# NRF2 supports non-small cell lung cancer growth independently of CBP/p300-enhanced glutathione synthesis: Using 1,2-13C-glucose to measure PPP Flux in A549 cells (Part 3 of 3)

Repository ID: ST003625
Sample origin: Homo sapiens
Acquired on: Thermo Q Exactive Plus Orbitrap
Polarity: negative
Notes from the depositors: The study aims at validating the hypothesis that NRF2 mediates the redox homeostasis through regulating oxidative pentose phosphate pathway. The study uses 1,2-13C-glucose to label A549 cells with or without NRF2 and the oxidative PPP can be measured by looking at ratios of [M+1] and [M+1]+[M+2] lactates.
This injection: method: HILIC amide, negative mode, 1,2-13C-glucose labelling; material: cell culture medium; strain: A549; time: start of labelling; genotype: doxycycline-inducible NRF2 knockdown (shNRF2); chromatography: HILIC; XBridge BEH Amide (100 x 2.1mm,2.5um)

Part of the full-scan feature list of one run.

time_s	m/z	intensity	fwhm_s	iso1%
57	381.195	2.5e5	2	-
57	92.020	2.4e5	3	-
57	303.233	2.0e5	3	-
57	439.265	1.5e5	3	-
57	358.993	1.5e5	4	-
57	229.050	1.2e5	2	-
57	209.004	1.1e5	5	-
57	785.473	1.0e5	2	-
57	197.963	8.8e4	3	-
57	389.077	5.6e5	3	29
57	539.505	3.3e5	2	-
57	431.033	2.4e5	3	-
57	327.057	1.8e5	9	-
57	309.280	1.7e5	3	-
57	165.022	1.6e5	12	-
57	295.264	1.6e5	3	-
57	183.138	1.4e5	13	-
57	434.556	8.7e4	2	-
57	365.267	7.2e5	3	-
57	225.007	6.9e5	4	-
57	186.113	5.8e5	3	-
57	167.019	4.4e5	2	-
57	279.233	4.0e5	3	-
57	507.031	3.7e5	3	51
57	315.254	3.2e5	3	-
57	301.023	3.2e5	4	-
57	417.322	3.0e5	3	-
57	261.813	2.5e5	3	-
57	155.070	2.0e5	10	-
57	214.050	1.4e5	2	-
57	227.004	1.4e5	6	-
57	383.190	1.4e5	3	-
57	323.171	1.3e5	2	-
57	194.996	1.2e5	2	-
57	355.158	9.3e4	3	-
57	391.244	8.7e4	2	-
57	73.170	7.6e4	2	-
58	253.217	6.1e5	3	14
58	357.014	3.6e5	3	-
58	166.014	3.6e5	6	-
58	418.254	3.3e5	4	-
58	323.221	3.1e5	3	-
58	267.233	2.9e5	3	-
58	353.210	2.6e5	3	-
58	345.032	2.3e5	2	-
58	523.331	2.3e5	2	-
58	484.783	2.1e5	3	-
58	375.024	2.1e5	4	-
58	298.239	2.0e5	2	-
58	207.139	1.7e5	3	-
58	389.291	1.7e5	3	-
58	142.974	1.6e5	26	-
58	256.368	1.2e5	3	-
58	132.922	1.1e5	10	-
58	70.055	1.0e5	2	-
58	194.988	8.0e4	3	-
58	301.238	5.4e5	3	-
58	63.808	3.3e5	3	-
58	359.047	2.9e5	3	-
58	351.252	2.6e5	3	-
58	211.133	2.4e5	3	-
58	225.149	2.1e5	2	-
58	482.783	2.0e5	3	-
58	171.065	1.7e5	17	-
58	285.011	1.5e5	3	-
58	327.254	1.3e5	2	-
58	441.253	9.9e4	3	-
58	279.160	9.6e4	4	-
58	325.275	9.3e4	2	-
58	277.144	5.8e5	3	20
58	171.102	4.2e5	4	-
58	511.473	3.6e5	2	-
58	95.980	3.4e5	2	-
58	300.026	3.4e5	5	-
58	193.090	3.3e5	2	-
58	285.065	2.6e5	2	-
58	495.300	2.4e5	2	-
58	393.268	2.4e5	2	-
58	243.053	1.9e5	3	-
58	156.004	1.6e5	12	-
58	88.969	1.4e5	3	-
58	127.075	1.4e5	12	-
58	286.990	1.2e5	3	-
58	294.982	1.2e5	3	-
58	209.118	1.1e5	5	-
58	359.030	8.5e4	3	-
59	315.058	1.2e6	2	21
59	337.236	1.0e6	3	19
59	492.181	4.5e5	4	31
59	117.018	4.0e5	7	-
59	413.222	3.6e5	2	-
59	317.212	3.2e5	3	-
59	433.012	2.9e5	3	45
59	392.846	2.5e5	16	-
59	220.106	1.6e5	3	-
59	187.097	1.5e5	5	-
59	191.107	1.3e5	2	-
59	299.044	1.0e6	3	16
59	207.012	8.2e5	3	12
59	237.149	5.8e5	3	-
59	203.110	1.6e5	3	-
59	337.025	1.4e5	3	-
59	145.050	1.2e5	7	-
59	302.242	1.2e5	1	-
59	235.170	1.1e5	3	-
59	126.055	1.1e5	8	-
59	95.980	1.0e5	5	-
59	305.010	8.6e4	6	-
59	113.060	8.2e4	6	-
59	249.100	5.6e5	9	-
59	298.247	3.4e5	4	-
59	213.186	2.9e5	13	-
59	390.204	1.8e5	3	-
59	128.996	1.6e5	3	-
59	177.091	1.4e5	3	-
59	602.454	1.2e5	2	-
59	166.050	1.2e5	2	-
59	152.034	1.1e5	3	-
59	159.914	1.1e5	3	-
59	101.023	1.1e6	4	-
59	117.927	8.7e5	6	-
59	114.933	4.6e5	9	-
59	433.317	1.7e5	3	-
59	295.228	1.7e5	3	-
59	280.115	1.6e5	3	-
59	176.843	1.5e5	2	-
59	201.113	8.7e4	3	-
60	333.220	3.2e5	3	24
60	118.029	2.2e5	5	-
60	301.006	1.8e5	4	-
60	323.190	1.7e5	2	-
60	305.082	1.6e5	2	-
60	588.232	1.4e5	5	-
60	196.025	1.3e5	2	-
60	141.091	1.2e5	2	-
60	454.052	5.3e5	2	28
60	158.060	3.4e5	3	-
60	448.174	2.0e5	2	-
60	231.124	1.6e5	2	-
60	445.200	1.5e5	2	-
60	427.032	1.4e5	3	-
60	225.186	1.3e5	3	-
60	82.040	1.2e5	4	-
60	157.005	1.1e5	11	-
60	187.061	8.4e4	6	-
60	285.029	7.9e4	2	-
60	127.000	1.0e6	10	-
60	118.926	1.8e5	11	-
60	239.092	1.7e5	3	-
60	162.055	1.5e5	2	-
60	304.079	1.3e5	2	-
60	119.975	1.0e5	6	-
60	283.228	1.0e5	5	-
60	421.156	8.9e4	2	-
60	277.181	7.0e5	3	21
60	99.924	1.3e5	7	-
60	421.281	1.3e5	3	-
60	178.842	1.1e5	7	-
60	99.019	9.9e4	9	-
60	111.008	7.1e4	6	-
61	169.086	1.5e5	3	-
61	249.149	1.4e5	3	-
61	222.968	1.3e5	8	-
61	183.102	1.1e5	5	-
61	335.218	1.0e5	3	-
61	395.244	9.8e4	1	-
61	198.113	9.5e4	3	-
61	386.161	9.4e4	3	-
61	195.102	8.6e4	3	-
61	95.951	7.4e4	7	-
61	168.029	7.3e4	5	-
61	166.983	6.9e4	6	-
61	593.130	1.4e5	3	-
61	150.008	1.3e5	2	-
61	197.118	9.4e4	7	-
61	149.009	1.0e6	3	-
61	199.170	8.6e5	3	17
61	138.019	7.5e5	3	-
61	500.244	2.4e5	2	-
61	505.135	1.3e5	2	-
61	348.869	1.2e5	3	-
61	326.140	1.2e5	3	-
61	264.169	1.1e5	4	-
61	151.024	1.1e5	3	-
61	212.045	1.0e5	2	-
61	377.004	9.7e4	4	-
61	275.165	7.6e4	2	-
61	129.018	7.2e4	6	-
61	269.212	1.1e6	3	16
61	211.046	8.0e5	3	-
61	199.006	2.9e5	3	-
61	242.038	2.7e5	2	-
61	287.045	1.7e5	3	-
61	309.171	1.4e5	6	-
61	171.011	1.3e5	2	-
61	449.312	1.1e5	3	-
61	316.188	1.1e5	2	-
61	130.956	8.0e4	6	-
62	135.970	1.1e6	6	-
62	179.037	7.9e5	26	-
